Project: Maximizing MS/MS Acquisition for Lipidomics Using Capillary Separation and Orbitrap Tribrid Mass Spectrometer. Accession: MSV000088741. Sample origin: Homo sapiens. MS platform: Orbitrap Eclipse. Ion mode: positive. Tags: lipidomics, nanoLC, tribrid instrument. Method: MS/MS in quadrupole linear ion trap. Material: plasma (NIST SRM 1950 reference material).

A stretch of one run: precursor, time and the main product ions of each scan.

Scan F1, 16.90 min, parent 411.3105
56.9271   26; 67.0671   100; 69.0140   23; 71.0270   18; 81.0070   42; 83.0690   21; 85.0571   49; 93.0920   4; 95.1330   76; 97.1260   14; 99.1151   4; 105.0200   8; 109.0431   40; 111.1120   16; 113.0030   43; 121.1150   7; 123.1251   28; 125.0800   7; 131.0110   7; 133.0170   14; 135.1080   4; 137.0880   9; 165.2110   4; 169.0420   10; 207.2290   10; 209.0140   4; 225.0860   8; 231.0330   4; 299.2100   7; 327.0851   19; 351.2400   4; 355.1511   8; 369.2350   9; 375.1530   6; 383.0771   9; 393.2200   17

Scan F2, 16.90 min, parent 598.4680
86.9130   6; 102.0870   6; 104.0860   8; 123.0540   14; 158.9590   26; 184.0231   8; 246.0170   3; 283.3370   12; 300.2980   7; 340.4000   100; 509.4890   8; 527.4051   8; 545.4700   5; 580.6260   3; 598.4730   91

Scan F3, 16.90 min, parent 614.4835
70.9850   11; 86.1190   10; 87.0400   5; 88.9921   82; 95.0350   12; 109.1350   6; 113.1230   6; 114.0780   20; 123.1040   7; 133.0410   93; 147.0220   36; 175.0060   6; 177.1091   23; 202.1670   4; 203.1250   4; 213.0980   9; 221.1840   9; 273.0860   5; 290.7711   4; 327.1080   7; 341.3781   21; 354.9211   5; 358.9210   4; 383.0040   4; 409.3181   4; 415.2070   15; 424.6641   7; 439.1950   4; 467.2941   6; 487.3090   90; 488.3190   5; 497.1701   10; 546.2900   100; 546.7770   9; 597.3940   7; 614.4871   68

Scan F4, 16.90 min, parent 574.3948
66.9901   10; 74.0340   100; 75.0150   22; 76.0681   13; 83.0610   6; 87.9910   10; 102.0810   43; 104.1430   16; 111.0511   7; 119.0570   7; 123.0450   15; 132.9270   7; 137.0500   7; 155.0110   7; 158.9921   7; 159.9741   12; 173.0571   14; 183.9831   23; 185.0040   13; 186.0160   10; 202.1440   15; 229.1380   31; 262.9850   7; 285.2271   6; 322.0090   6; 326.2321   7; 362.2960   23; 375.9330   8; 383.3300   51; 413.3661   12; 459.2300   18; 499.4180   8; 516.2020   7; 526.2941   7; 541.3800   6; 558.4941   10

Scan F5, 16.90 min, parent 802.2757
95.0390   25; 96.9661   19; 98.0411   26; 102.0590   24; 104.0840   24; 108.9990   24; 123.1610   23; 133.0311   26; 139.9680   59; 177.0440   26; 183.9750   41; 184.9661   25; 198.1280   28; 224.2300   23; 236.9800   25; 242.1331   33; 243.0281   54; 263.2600   21; 280.3040   35; 281.0451   68; 283.3330   48; 284.2681   34; 289.1691   37; 292.9371   24; 306.3510   80; 307.2720   100; 324.1740   21; 325.2261   80; 489.8840   24; 543.3130   27; 615.8440   20; 679.6790   20; 723.6400   31; 768.5450   25; 785.4731   31; 793.9890   23

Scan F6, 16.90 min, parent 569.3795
68.9670   53; 79.0551   11; 83.0600   22; 86.0921   13; 88.9840   14; 104.1300   90; 105.1120   19; 110.8811   16; 123.0971   27; 126.9450   12; 133.0540   13; 138.9471   11; 163.0660   12; 166.0880   12; 177.2250   13; 183.9650   100; 185.1110   17; 195.1950   12; 198.9401   12; 202.2010   19; 253.0710   12; 271.1681   14; 287.1311   12; 328.2490   22; 341.2050   15; 345.2001   12; 381.2551   16; 411.2870   14; 465.2951   15; 469.5670   16; 497.4000   29; 510.2050   30; 516.3901   55; 523.2101   18; 551.1760   23; 551.5790   26

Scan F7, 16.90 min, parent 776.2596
82.9310   4; 95.0400   15; 109.1010   12; 111.0270   5; 123.1310   5; 124.0940   4; 149.1411   5; 184.0011   11; 191.1530   4; 196.1600   4; 208.2171   5; 219.2450   7; 237.1830   6; 240.2411   4; 252.2400   4; 254.2570   100; 262.0321   5; 279.3061   5; 280.2371   77; 356.8870   7; 384.7650   7; 399.8960   5; 426.8880   15; 441.6801   6; 467.7631   6; 468.8530   10; 483.8271   6; 484.1780   4; 510.9500   29; 514.5190   4; 514.8190   5; 542.9040   7; 578.9371   18; 606.0840   8; 691.4741   5; 716.0560   14

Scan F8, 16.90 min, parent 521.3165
56.9210   3; 88.0270   3; 105.1041   18; 159.0211   62; 160.0500   45; 161.0551   41; 162.0270   13; 184.0690   100; 185.0771   25; 381.3300   4; 382.2590   30; 383.2830   30; 384.3590   63; 441.3940   4; 444.3270   4; 503.4070   17

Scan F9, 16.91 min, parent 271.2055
54.9320   39; 56.9901   100; 58.0220   29; 66.9440   13; 69.0421   43; 70.9830   67; 81.0630   49; 83.0180   83; 85.0800   48; 93.0590   15; 95.1281   30; 97.0151   64; 107.0640   31; 109.0750   51; 111.1250   53; 123.0580   32; 125.1620   31; 135.1091   66; 137.0891   21; 139.1050   22; 143.0030   17; 147.0660   29; 148.1130   34; 149.1120   50; 153.0101   31; 163.0891   41; 170.1051   13; 177.0750   14; 190.1070   16; 198.0961   17; 212.0370   18; 219.1850   93; 230.1061   23; 237.1950   75; 254.1761   43; 255.0790   14

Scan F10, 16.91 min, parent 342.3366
54.9320   13; 57.0110   53; 58.0290   15; 67.0200   11; 69.0810   19; 70.9770   34; 72.0180   11; 73.0191   46; 74.0240   14; 81.0871   28; 83.0001   29; 84.0850   14; 85.0270   43; 86.0281   39; 91.0760   42; 91.9440   18; 95.1160   30; 97.1311   11; 99.0971   27; 100.0560   13; 109.1100   10; 111.1150   13; 123.1151   20; 137.1090   16; 148.9871   10; 258.1671   10; 281.9350   10; 282.3470   100; 283.2990   20; 284.3531   11; 285.1850   12; 286.2250   22; 324.3541   20; 325.3290   16; 325.6630   19; 326.1060   18

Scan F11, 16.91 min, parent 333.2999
56.9961   100; 69.0940   37; 71.0090   94; 81.0120   50; 83.0380   40; 85.0031   47; 95.1050   95; 97.0551   31; 98.9930   37; 107.1470   42; 109.0890   52; 121.1091   50; 123.1011   64; 133.1150   52; 135.1760   28; 137.1101   29; 145.0700   17; 147.0040   24; 149.1640   83; 151.0930   62; 161.1020   38; 163.0860   19; 164.9951   50; 179.1950   21; 189.0450   18; 196.9461   37; 201.1220   24; 207.1630   20; 233.1500   25; 245.0871   16; 273.1190   57; 277.0191   43; 290.9930   33; 297.2701   30; 305.0831   19; 315.0710   50

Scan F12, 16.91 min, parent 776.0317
81.0651   13; 104.9970   44; 123.0690   37; 209.1420   17; 254.2690   67; 255.2501   100; 255.8380   18; 262.0520   23; 278.2361   15; 280.1390   14; 281.0900   44; 311.2050   13; 356.2691   13; 357.7830   23; 393.1180   14; 399.7620   23; 401.0740   13; 401.8091   24; 402.3101   14; 411.1430   28; 426.9000   26; 468.7431   34; 473.2000   12; 484.6501   19; 510.8971   16; 511.9170   87; 516.8220   14; 526.6740   14; 544.0090   16; 578.0100   15; 579.8921   26; 593.2880   15; 606.8370   30; 607.1500   19; 717.0410   46; 759.2540   16
